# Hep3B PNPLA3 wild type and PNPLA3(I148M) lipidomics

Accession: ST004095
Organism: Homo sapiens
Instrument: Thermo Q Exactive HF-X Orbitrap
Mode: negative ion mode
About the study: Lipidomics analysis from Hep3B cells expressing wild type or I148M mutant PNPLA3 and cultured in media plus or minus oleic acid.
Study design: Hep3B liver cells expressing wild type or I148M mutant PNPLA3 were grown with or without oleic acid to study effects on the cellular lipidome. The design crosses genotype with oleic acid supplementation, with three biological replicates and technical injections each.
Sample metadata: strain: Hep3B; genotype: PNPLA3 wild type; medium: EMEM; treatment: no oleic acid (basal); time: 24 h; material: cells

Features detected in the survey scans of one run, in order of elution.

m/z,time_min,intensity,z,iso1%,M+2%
313.2383,2.72,7.1e4,-,-,-
777.3514,2.72,5.7e4,-,-,-
288.2925,2.72,5.6e4,-,-,-
401.0823,2.72,5.3e4,-,-,-
512.3626,2.74,1.0e5,-,-,-
1101.7818,2.74,6.6e4,-,-,-
703.3479,2.74,4.6e4,-,-,-
302.8276,2.74,4.0e4,-,-,-
430.0689,2.74,3.9e4,-,-,-
553.3248,2.75,1.2e5,1,36,-
281.2484,2.75,4.8e4,-,-,-
1013.7287,2.75,3.6e4,-,-,-
615.2965,2.77,3.6e4,-,-,-
214.4501,2.79,9.0e4,-,-,-
546.2811,2.79,7.7e4,-,-,-
348.9539,2.79,5.2e4,-,-,-
550.3149,2.80,5.0e4,-,-,-
212.9645,2.82,4.2e4,-,-,-
491.2623,2.83,2.1e5,1,27,-
413.2463,2.83,5.0e4,-,-,-
423.2751,2.85,1.0e5,-,-,-
301.2172,2.94,4.7e4,1,27,-
467.2623,3.01,5.4e4,1,30,-
524.3358,3.06,9.6e4,1,29,-
599.3203,3.11,2.9e5,1,31,7
436.2832,3.11,8.1e4,1,29,-
511.3040,3.14,1.2e5,1,26,-
666.3992,3.15,4.4e4,1,43,-
526.3515,3.17,1.2e5,1,30,-
438.2990,3.18,6.0e4,1,27,-
494.3253,3.20,5.3e4,1,29,-
271.2280,3.23,1.2e5,1,19,-
524.2997,3.23,5.5e4,-,-,-
466.2938,3.26,3.0e5,1,27,5
664.4197,3.31,5.2e4,1,44,-
580.3621,3.32,6.3e4,1,28,-
552.3674,3.32,3.7e4,1,33,-
492.3100,3.37,4.9e4,1,27,-
511.3041,3.42,6.5e4,1,29,-
327.2330,3.47,3.1e5,1,22,-
297.2435,3.47,5.2e4,1,23,-
327.1269,3.47,3.9e4,-,-,-
253.2172,3.68,7.7e4,1,17,-
353.1427,3.68,5.4e4,-,-,-
303.2329,3.79,1.6e5,1,17,-
443.2625,3.80,6.3e4,1,23,-
375.2754,3.83,5.3e4,-,-,-
694.4303,3.86,2.5e5,1,42,-
280.9830,3.86,3.9e4,-,-,-
222.8778,3.92,4.2e4,-,-,-
271.0159,3.94,1.9e5,-,-,-
766.3067,3.94,5.0e4,-,-,-
256.9548,3.94,3.6e4,-,-,-
636.3493,3.96,3.2e5,-,-,-
299.9189,3.97,1.0e5,-,-,-
1091.7253,3.97,7.6e4,1,71,-
840.3111,3.97,6.5e4,-,-,-
430.0690,3.97,4.5e4,-,-,-
387.1029,3.97,3.8e4,-,-,-
704.3375,3.98,1.1e5,-,-,-
264.9341,3.98,7.2e4,-,-,-
772.3244,3.98,6.9e4,1,43,-
568.1090,3.98,6.0e4,-,-,-
594.3412,3.98,5.3e4,-,-,-
834.2943,3.98,5.2e4,-,-,-
239.0921,3.98,4.5e4,-,-,-
564.4329,3.98,4.5e4,-,-,-
572.3323,3.98,4.1e4,-,-,-
509.2880,3.98,4.1e4,-,-,-
207.0883,4.00,6.1e4,-,-,-
212.8813,4.02,6.8e4,-,-,-
698.3197,4.02,6.0e4,-,-,-
329.2486,4.02,5.1e4,-,-,-
407.1685,4.02,4.6e4,-,-,-
214.4481,4.03,1.2e5,-,-,-
637.3529,4.03,1.1e5,-,-,-
231.9854,4.03,5.8e4,-,-,-
684.2713,4.03,5.2e4,-,-,-
344.9789,4.03,4.9e4,-,-,-
232.9863,4.05,3.2e5,-,-,-
469.2779,4.05,2.9e5,1,29,-
401.2905,4.05,2.7e5,1,26,-
283.2641,4.05,1.2e5,-,-,-
429.2825,4.05,6.1e4,-,-,-
279.2328,4.05,6.0e4,-,-,-
391.2620,4.05,5.2e4,-,-,-
961.6242,4.05,5.0e4,-,-,-
481.2918,4.05,4.4e4,-,-,-
718.4291,4.05,4.4e4,-,-,-
455.2821,4.05,3.8e4,-,-,-
302.8331,4.05,3.7e4,-,-,-
1003.6741,4.06,1.2e5,1,42,-
214.4523,4.06,9.7e4,-,-,-
610.2674,4.06,9.4e4,-,-,-
616.2843,4.06,7.4e4,-,-,-
326.1875,4.06,5.0e4,-,-,-
678.2545,4.06,4.8e4,-,-,-
368.9614,4.06,4.6e4,-,-,-
473.2827,4.06,4.5e4,-,-,-
236.1050,4.06,4.0e4,-,-,-
215.0921,4.06,3.9e4,-,-,-
359.0708,4.06,3.6e4,-,-,-
384.9352,4.08,1.7e5,-,-,-
483.3929,4.08,3.6e4,-,-,-
231.9312,4.09,3.0e5,-,-,-
594.3776,4.09,2.4e5,1,43,-
348.9541,4.09,5.9e4,-,-,-
506.3249,4.14,2.6e5,1,29,-
578.3461,4.30,4.5e4,1,38,-
582.3777,4.54,8.1e4,1,33,-
552.3672,4.76,6.8e4,-,-,-
464.3144,4.81,2.0e5,1,27,-
554.3828,4.90,8.4e4,1,37,-
582.3776,4.93,1.7e5,1,34,9
299.2591,4.93,5.9e4,1,22,-
466.3304,4.95,5.9e4,1,31,-
494.3253,5.01,6.8e4,1,26,-
635.4166,5.15,7.9e4,1,38,-
214.4511,5.20,4.5e4,-,-,-
355.1582,5.26,1.4e5,1,23,-
400.1557,5.26,7.5e4,-,-,-
618.8516,5.26,3.9e4,-,-,-
368.9614,5.27,7.9e4,-,-,-
300.9750,5.27,6.1e4,-,-,-
301.2382,5.27,3.7e4,-,-,-
255.2327,5.29,3.1e5,1,17,-
293.1758,5.29,1.9e5,1,23,-
316.9476,5.29,1.7e5,-,-,-
473.2824,5.29,1.4e5,1,38,-
310.9309,5.29,8.6e4,-,-,-
371.1531,5.29,7.9e4,1,28,-
214.4471,5.29,7.0e4,-,-,-
409.3110,5.29,6.6e4,1,35,-
440.8887,5.29,5.3e4,-,-,-
236.1051,5.29,5.2e4,-,-,-
372.9012,5.29,5.1e4,-,-,-
226.9653,5.29,3.7e4,-,-,-
747.6169,5.30,2.2e5,-,-,-
743.5947,5.30,9.4e4,-,-,-
239.0922,5.30,5.0e4,-,-,-
407.1685,5.30,4.8e4,-,-,-
344.9790,5.30,4.1e4,-,-,-
249.9635,5.32,2.2e5,-,-,-
520.9096,5.32,7.9e4,-,-,-
221.1543,5.32,4.8e4,-,-,-
288.9365,5.32,3.8e4,-,-,-
791.6137,5.33,4.2e4,-,-,-
280.9829,5.33,3.8e4,-,-,-
766.6214,5.35,4.5e4,-,-,-
215.1285,5.35,4.3e4,-,-,-
271.0159,5.36,1.9e5,-,-,-
795.6355,5.39,1.1e5,-,-,-
760.5857,5.39,4.8e4,-,-,-
362.9416,5.41,4.5e4,-,-,-
381.1738,5.42,1.8e5,1,28,-
426.1713,5.42,1.0e5,1,32,-
738.5827,5.42,5.1e4,-,-,-
576.8632,5.42,4.9e4,-,-,-
498.9178,5.42,4.2e4,-,-,-
462.8794,5.42,3.6e4,-,-,-
735.5817,5.44,2.5e5,1,53,-
397.1685,5.44,1.0e5,1,29,-
508.8759,5.44,5.5e4,-,-,-
250.9645,5.44,4.4e4,-,-,-
239.1286,5.44,3.7e4,-,-,-
839.6184,5.46,1.5e5,1,69,-
514.8926,5.46,1.1e5,-,-,-
214.4486,5.46,7.5e4,-,-,-
294.9504,5.46,6.3e4,-,-,-
744.5980,5.46,5.5e4,-,-,-
533.1436,5.46,4.4e4,-,-,-
417.2233,5.46,3.9e4,-,-,-
203.0596,5.46,3.9e4,-,-,-
227.0922,5.46,3.6e4,-,-,-
232.9863,5.47,2.6e5,-,-,-
378.9182,5.47,1.5e5,-,-,-
481.3323,5.47,1.3e5,1,30,-
327.2538,5.47,1.2e5,1,26,-
357.2799,5.47,1.1e5,-,-,-
264.9342,5.47,1.0e5,-,-,-
446.9055,5.47,9.6e4,-,-,-
452.9225,5.47,7.6e4,-,-,-
304.9140,5.47,6.9e4,-,-,-
748.6198,5.47,4.8e4,-,-,-
637.4322,5.47,4.4e4,-,-,-
563.5046,5.47,4.3e4,-,-,-
349.2360,5.47,4.2e4,-,-,-
650.8682,5.47,4.0e4,-,-,-
550.8641,5.47,3.9e4,-,-,-
333.0952,5.47,3.9e4,-,-,-
811.5821,5.48,1.8e5,1,48,-
742.6319,5.48,1.8e5,1,44,18
737.5800,5.48,9.6e4,-,-,-
715.6131,5.48,8.5e4,-,-,-
207.0882,5.48,7.1e4,-,-,-
582.8804,5.48,6.2e4,-,-,-
829.5923,5.48,5.1e4,-,-,-
758.5878,5.50,7.2e4,-,-,-
214.4515,5.50,4.4e4,-,-,-
588.8978,5.50,3.7e4,-,-,-
348.9540,5.53,4.9e4,-,-,-
533.2918,5.95,4.1e4,1,38,-
210.9687,5.97,5.1e4,-,-,-
596.3934,6.04,1.7e5,1,38,10
534.3563,6.07,9.4e4,1,33,-
508.3406,6.11,2.6e5,1,31,-
214.4484,6.11,3.6e4,-,-,-
859.5874,6.19,3.2e5,1,59,-
736.5851,6.19,1.1e5,-,-,-
811.5822,6.19,1.1e5,-,-,-
795.6354,6.19,5.3e4,-,-,-
717.6117,6.19,3.8e4,-,-,-
760.5858,6.20,4.6e4,1,45,-
840.6214,6.22,5.4e4,-,-,-
742.6318,6.23,1.3e5,1,52,17
715.6130,6.23,8.3e4,1,52,-
861.5924,6.23,6.5e4,1,24,-
812.5857,6.23,5.5e4,-,-,-
446.3765,6.26,8.5e4,1,29,-
727.6476,6.26,4.0e4,-,-,-
794.6324,6.29,2.1e5,-,-,-
839.6187,6.29,8.1e4,-,-,-
368.9615,6.29,6.4e4,-,-,-
580.3982,6.72,3.6e4,1,37,-
431.3162,6.78,4.5e4,-,-,-
327.2904,6.82,4.2e4,-,-,-
494.3623,6.90,1.1e5,1,26,-
582.4136,6.93,8.2e4,1,36,-
409.3111,7.05,7.7e4,-,-,-
1043.0501,7.08,4.1e4,-,-,-
582.8803,7.09,5.7e4,-,-,-
1045.0658,7.09,3.9e4,-,-,-
815.4873,7.11,3.2e5,1,50,12
452.9225,7.11,6.8e4,-,-,-
214.4478,7.11,5.9e4,-,-,-
520.9098,7.12,1.1e5,-,-,-
743.6356,7.12,8.2e4,1,27,-
207.0882,7.12,5.3e4,-,-,-
773.6417,7.12,5.0e4,-,-,-
857.5723,7.12,3.8e4,1,53,-
274.9767,7.12,3.8e4,-,-,-
588.8976,7.12,3.7e4,-,-,-
296.8929,7.12,3.7e4,-,-,-
839.6184,7.14,2.1e5,1,58,68
283.2642,7.14,1.4e5,1,22,-
383.1894,7.14,8.5e4,1,34,-
399.1841,7.14,7.9e4,1,28,-
310.9310,7.14,7.9e4,-,-,-
309.2799,7.14,7.6e4,-,-,-
228.9938,7.14,3.8e4,-,-,-
829.5921,7.14,3.8e4,1,69,-
550.8639,7.14,3.6e4,-,-,-
316.9476,7.15,1.1e5,-,-,-
758.5874,7.15,6.4e4,-,-,-
300.9753,7.15,4.7e4,-,-,-
508.8759,7.15,4.1e4,-,-,-
791.6126,7.15,3.9e4,-,-,-
440.8885,7.15,3.6e4,-,-,-
407.1685,7.17,4.4e4,-,-,-
789.4717,7.26,7.8e4,1,45,-
593.4061,7.27,9.4e4,1,48,-
661.4393,7.33,4.5e4,1,44,-
691.5036,7.38,5.4e4,1,61,-
871.1849,7.44,6.1e4,1,75,-
243.1599,7.44,3.9e4,-,-,-
222.8778,7.45,1.2e5,-,-,-
425.3999,7.45,6.3e4,-,-,-
232.9863,7.47,1.9e5,-,-,-
996.4628,7.47,6.4e4,-,-,-
760.5855,7.47,5.1e4,-,-,-
286.0266,7.47,4.7e4,-,-,-
735.5817,7.48,2.6e5,1,60,43
299.9189,7.48,1.5e5,-,-,-
1069.4649,7.48,1.5e5,1,59,-
214.4437,7.48,1.4e5,-,-,-
368.9613,7.48,9.8e4,-,-,-
1063.4463,7.48,8.6e4,1,66,-
407.1684,7.48,7.7e4,-,-,-
858.1258,7.48,7.1e4,-,-,-
773.6417,7.48,7.1e4,-,-,-
717.6117,7.48,6.7e4,-,-,-
1267.4045,7.48,6.1e4,-,-,-
857.5712,7.48,6.0e4,-,-,-
216.3752,7.48,5.6e4,-,-,-
239.0922,7.48,5.5e4,-,-,-
430.0689,7.48,4.8e4,-,-,-
265.1478,7.48,4.4e4,-,-,-
271.2279,7.48,4.0e4,-,-,-
839.6181,7.50,3.1e5,1,46,-
811.5822,7.50,3.0e5,1,58,-
841.6276,7.50,3.0e5,1,44,-
1001.4776,7.50,2.5e5,1,43,-
293.1758,7.50,2.4e5,-,-,-
742.6319,7.50,1.6e5,-,-,-
743.5955,7.50,1.3e5,1,36,-
473.2824,7.50,1.0e5,-,-,-
1733.0126,7.50,9.7e4,-,-,-
481.3318,7.50,8.0e4,-,-,-
791.6124,7.50,6.8e4,-,-,-
830.5936,7.50,6.6e4,-,-,-
229.9055,7.50,6.5e4,-,-,-
1137.4512,7.50,6.5e4,-,-,-
210.8835,7.50,6.2e4,-,-,-
216.3806,7.50,5.3e4,-,-,-
302.8281,7.50,4.6e4,-,-,-
204.9398,7.50,4.3e4,-,-,-
285.2070,7.50,4.0e4,-,-,-
790.6319,7.50,3.6e4,-,-,-
294.9501,7.51,1.2e5,-,-,-
995.4599,7.51,1.1e5,-,-,-
715.6126,7.51,1.1e5,-,-,-
1131.4342,7.51,8.9e4,1,72,-
224.8799,7.51,6.4e4,-,-,-
204.9698,7.51,4.8e4,-,-,-
280.9828,7.51,4.8e4,-,-,-
486.9966,7.51,4.7e4,-,-,-
216.5051,7.51,4.3e4,-,-,-
212.9104,7.53,2.3e5,-,-,-
264.9342,7.53,8.7e4,-,-,-
853.4888,7.53,7.3e4,-,-,-
691.4554,7.53,6.8e4,-,-,-
429.3371,7.53,4.8e4,-,-,-
738.5826,7.53,4.6e4,-,-,-
530.3094,7.53,4.5e4,-,-,-
297.0590,7.53,4.0e4,-,-,-
816.5392,7.53,3.9e4,-,-,-
716.6161,7.56,4.5e4,-,-,-
452.9226,7.56,4.5e4,-,-,-
650.4404,7.57,7.6e4,-,-,-
562.3877,7.59,2.3e5,1,38,-
717.5191,7.59,1.5e5,1,58,-
348.9540,7.59,6.8e4,-,-,-
210.9687,7.59,5.7e4,-,-,-
214.4467,7.59,5.3e4,-,-,-
859.4759,7.60,8.3e4,1,55,-
506.3611,7.62,5.6e4,1,52,-
694.4668,7.66,1.0e5,1,42,-
858.5484,7.66,4.9e4,-,-,-
624.4247,7.71,6.1e4,1,42,-
717.4717,7.73,1.5e5,1,48,11
514.8928,7.73,5.3e4,-,-,-
664.4351,7.77,5.8e4,1,28,-
446.9055,7.83,5.0e4,-,-,-
935.5057,7.85,4.8e4,1,67,-
885.4906,7.90,5.2e4,1,44,-
652.4349,8.02,3.6e4,1,49,-
582.8804,8.04,3.7e4,-,-,-
779.4864,8.05,4.5e4,1,55,-
879.5027,8.10,4.3e4,1,76,-
865.5031,8.13,4.1e4,-,-,-
705.5192,8.16,9.8e4,1,45,13
901.5450,8.16,5.2e4,1,48,-
767.4875,8.21,1.3e5,1,45,-
866.5554,8.22,6.2e4,-,-,-
837.5295,8.22,3.7e4,1,65,-
829.4878,8.24,1.8e5,1,53,13
842.5555,8.25,2.2e5,-,-,-
935.5061,8.30,6.0e4,1,59,-
868.5697,8.33,7.0e4,-,-,-
896.5450,8.36,1.2e5,-,-,-
744.4899,8.36,7.9e4,-,-,-
754.5032,8.36,6.9e4,1,40,-
735.5303,8.36,5.2e4,-,-,-
843.5599,8.37,9.3e4,1,67,-
704.4516,8.37,3.9e4,-,-,-
731.4883,8.39,1.1e5,1,48,-
763.5612,8.39,7.3e4,1,54,-
778.5030,8.39,5.7e4,-,-,-
754.4666,8.39,4.1e4,-,-,-
691.4555,8.40,1.0e5,1,34,-
897.5484,8.40,6.6e4,1,53,-
690.4506,8.40,4.8e4,-,-,-
381.3374,8.42,2.8e5,1,28,-
791.4879,8.42,6.7e4,1,55,-
1269.7311,8.45,7.9e4,1,67,38
708.4841,8.45,5.5e4,-,-,-
808.4912,8.46,5.5e4,1,54,-
218.8775,8.46,4.8e4,-,-,-
731.5342,8.48,9.0e4,-,-,-
780.5186,8.48,7.6e4,1,55,-
520.3771,8.51,2.6e5,1,27,-
831.5182,8.51,1.1e5,-,-,-
864.5007,8.51,9.8e4,-,-,-
678.4507,8.52,1.0e5,-,-,-
752.4869,8.52,4.2e4,-,-,-
946.2032,8.54,5.1e4,1,57,-
932.4884,8.54,4.3e4,1,54,-
1000.4760,8.54,3.7e4,-,-,-
920.5954,8.55,9.6e4,1,38,-
1040.6369,8.55,9.6e4,1,50,28
764.4990,8.55,6.2e4,1,40,-
945.2028,8.55,4.7e4,-,-,-
355.3216,8.55,4.5e4,-,-,-
492.3823,8.57,5.2e4,-,-,-
679.4543,8.57,3.8e4,-,-,-
717.4716,8.60,2.0e5,1,45,-
734.4987,8.60,5.1e4,-,-,-
329.0325,8.61,1.9e5,-,-,-
865.5042,8.61,5.7e4,-,-,-
761.5454,8.63,2.8e5,1,48,-
